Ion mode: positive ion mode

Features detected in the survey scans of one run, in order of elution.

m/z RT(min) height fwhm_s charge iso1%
659.191 6.09 2.1e1 3 - -
115.964 6.10 2.2e1 6 - -
100.509 6.10 1.9e1 23 - -
112.518 6.10 6.1e0 3 - -
110.019 6.11 2.3e1 24 - -
149.956 6.11 1.1e1 5 - -
143.039 6.11 1.1e1 3 - -
690.210 6.12 1.9e1 5 - -
1464.032 6.12 6.1e0 3 - -
145.927 6.13 1.7e1 7 - -
139.023 6.13 5.1e0 6 - -
110.019 6.14 2.3e1 14 - -
1461.858 6.14 1.3e1 5 - -
629.133 6.15 1.6e1 4 - -
208.938 6.16 6.1e0 3 - -
143.963 6.18 9.1e0 12 - -
126.963 6.18 7.1e0 4 - -
171.990 6.19 1.5e1 5 - -
113.018 6.19 6.1e0 4 - -
169.984 6.21 2.2e1 6 - -
156.973 6.21 1.8e1 9 - -
124.954 6.21 5.1e0 4 - -
115.970 6.22 1.9e1 8 - -
169.977 6.24 2.4e1 6 - -
112.016 6.25 3.6e1 30 - -
149.960 6.25 8.1e0 6 - -
175.149 6.27 8.1e0 2 - -
102.017 6.27 1.5e1 5 - -
112.964 6.27 1.5e1 6 - -
236.938 6.27 1.0e1 3 - -
143.958 6.28 1.3e1 8 - -
111.519 6.28 6.1e0 5 - -
130.009 6.30 1.7e1 13 - -
689.209 6.31 2.2e1 5 - -
208.954 6.31 7.4e0 5 - -
430.133 6.32 4.4e1 5 - -
241.888 6.32 1.3e1 7 - -
258.894 6.33 1.1e1 4 - -
111.985 6.35 3.0e1 13 - -
613.143 6.35 1.2e1 3 - -
126.958 6.36 9.0e0 2 - -
478.153 6.38 3.5e1 3 - -
100.511 6.38 1.6e1 13 - -
158.004 6.38 2.3e1 7 - -
115.967 6.40 2.3e1 5 - -
169.977 6.40 2.0e1 7 - -
138.975 6.40 5.1e0 5 - -
139.990 6.41 2.0e1 6 - -
111.517 6.41 8.1e0 5 - -
114.972 6.42 2.2e1 5 - -
100.014 6.43 7.1e0 3 - -
113.017 6.43 6.1e0 8 - -
547.291 6.44 1.7e1 5 - -
112.959 6.44 1.3e1 7 - -
139.026 6.44 5.1e0 8 - -
115.970 6.45 1.8e1 4 - -
182.962 6.45 1.4e1 6 - -
130.008 6.45 1.2e1 3 - -
142.959 6.45 8.6e0 5 - -
241.885 6.46 2.0e1 5 - -
111.986 6.47 2.8e1 4 - -
154.994 6.48 1.9e1 6 - -
112.516 6.49 6.1e0 6 - -
139.992 6.50 1.7e1 7 - -
275.893 6.50 1.2e1 3 - -
124.961 6.52 5.1e0 4 - -
100.507 6.53 1.6e1 6 - -
115.968 6.56 2.3e1 5 - -
187.954 6.57 5.3e0 5 - -
130.005 6.60 1.4e1 2 - -
241.890 6.60 1.7e1 4 - -
111.521 6.60 1.2e1 7 - -
114.973 6.61 1.3e1 2 - -
159.964 6.61 1.2e1 4 - -
112.015 6.62 3.0e1 14 - -
143.040 6.62 1.1e1 6 - -
139.029 6.63 5.1e0 4 - -
112.018 6.64 3.5e1 18 - -
236.950 6.64 7.1e0 4 - -
149.953 6.66 8.5e0 3 - -
171.995 6.68 2.1e1 5 - -
113.015 6.68 6.1e0 4 - -
110.019 6.69 2.7e1 21 - -
102.016 6.70 1.9e1 4 - -
112.968 6.71 1.3e1 4 - -
187.958 6.71 9.1e0 5 - -
115.966 6.72 1.8e1 9 - -
117.962 6.72 1.0e1 5 - -
155.989 6.73 8.0e0 4 - -
139.029 6.73 8.0e0 6 - -
158.005 6.74 3.2e1 16 - -
117.934 6.74 8.1e0 4 - -
112.518 6.74 6.1e0 4 - -
147.970 6.75 7.1e0 4 - -
321.881 6.75 5.1e0 4 - -
236.936 6.76 7.9e0 4 - -
129.951 6.76 5.1e0 4 - -
139.985 6.77 1.9e1 6 - -
144.987 6.77 5.1e0 6 - -
111.986 6.79 3.0e1 18 - -
117.931 6.79 7.1e0 5 - -
102.013 6.80 1.3e1 4 - -
113.014 6.80 6.1e0 6 - -
130.008 6.82 2.0e1 11 - -
169.985 6.82 2.8e1 2 - -
112.963 6.82 2.1e1 13 - -
303.884 6.82 1.1e1 5 - -
285.163 6.83 2.1e1 4 - -
140.996 6.83 1.3e1 4 - -
115.969 6.84 1.5e1 6 - -
171.994 6.85 1.7e1 3 - -
114.973 6.85 7.1e0 3 - -
124.957 6.85 5.1e0 5 - -
127.965 6.87 9.1e0 5 - -
110.521 6.88 7.1e0 6 - -
100.509 6.89 2.0e1 19 - -
145.930 6.89 1.2e1 4 - -
143.037 6.89 8.1e0 5 - -
112.016 6.91 4.0e1 14 - -
102.013 6.92 1.6e1 5 - -
153.012 6.93 7.1e0 6 - -
113.019 6.94 9.1e0 6 - -
100.012 6.94 6.1e0 5 - -
115.966 6.96 1.9e1 7 - -
241.890 6.99 1.4e1 6 - -
149.962 6.99 5.9e0 8 - -
117.962 6.99 8.1e0 5 - -
169.979 7.00 2.4e1 10 - -
258.897 7.00 1.3e1 3 - -
111.521 7.02 1.7e1 9 - -
117.937 7.03 1.2e1 3 - -
110.018 7.04 2.9e1 49 - -
100.511 7.04 1.5e1 9 - -
100.009 7.04 6.1e0 7 - -
154.995 7.04 2.1e1 9 - -
112.960 7.04 1.7e1 3 - -
182.979 7.09 1.6e1 6 - -
143.961 7.09 1.3e1 9 - -
113.011 7.09 7.1e0 9 - -
115.966 7.09 2.4e1 6 - -
114.967 7.10 8.1e0 4 - -
111.986 7.11 3.3e1 13 - -
158.005 7.12 2.6e1 7 - -
712.191 7.12 1.0e1 6 - -
156.969 7.13 1.7e1 15 - -
130.004 7.13 1.1e1 6 - -
365.145 7.14 3.1e1 3 - -
374.286 7.14 1.8e1 5 - -
112.960 7.14 1.7e1 4 - -
133.104 7.14 1.2e1 5 - -
186.961 7.15 4.6e1 3 - -
149.135 7.16 3.7e1 6 - -
159.123 7.16 1.1e1 5 - -
131.970 7.16 8.1e0 3 - -
141.959 7.17 3.6e1 3 - -
177.126 7.17 1.9e1 7 - -
301.072 7.18 3.3e1 7 - -
352.228 7.18 2.8e1 5 - -
107.085 7.19 8.1e0 4 - -
142.995 7.19 6.1e0 6 - -
295.212 7.19 5.3e0 3 - -
307.091 7.20 3.4e1 3 - -
708.357 7.20 5.1e0 4 - -
385.156 7.20 4.3e1 7 - -
360.278 7.20 3.1e1 7 1 29
213.149 7.20 1.4e1 4 - -
135.115 7.20 1.3e1 5 - -
199.999 7.20 7.4e0 3 - -
264.069 7.20 7.0e0 3 - -
117.967 7.20 5.3e0 5 - -
713.379 7.21 3.2e1 4 - -
163.039 7.21 1.8e1 7 - -
196.149 7.21 1.8e1 6 - -
130.011 7.21 1.2e1 6 - -
236.943 7.22 1.0e1 4 - -
182.980 7.23 1.6e1 4 - -
111.985 7.25 3.1e1 13 - -
145.932 7.25 1.9e1 3 - -
498.139 7.25 8.1e0 6 - -
158.004 7.26 3.5e1 7 - -
171.999 7.26 1.7e1 7 - -
497.145 7.27 2.4e1 4 - -
171.994 7.27 1.9e1 6 - -
142.964 7.27 6.5e0 4 - -
125.972 7.27 5.1e0 3 - -
110.021 7.29 2.4e1 9 - -
169.979 7.29 2.3e1 9 - -
223.993 7.31 6.1e0 3 - -
154.990 7.31 1.9e1 9 - -
139.991 7.31 1.6e1 4 - -
153.984 7.31 5.9e0 4 - -
182.973 7.32 1.6e1 5 - -
112.015 7.33 3.7e1 22 - -
169.979 7.33 2.3e1 9 - -
143.963 7.35 1.4e1 4 - -
139.989 7.36 1.8e1 7 - -
117.932 7.36 8.7e0 3 - -
199.995 7.36 8.1e0 2 - -
528.163 7.37 2.1e1 4 - -
179.995 7.37 6.1e0 3 - -
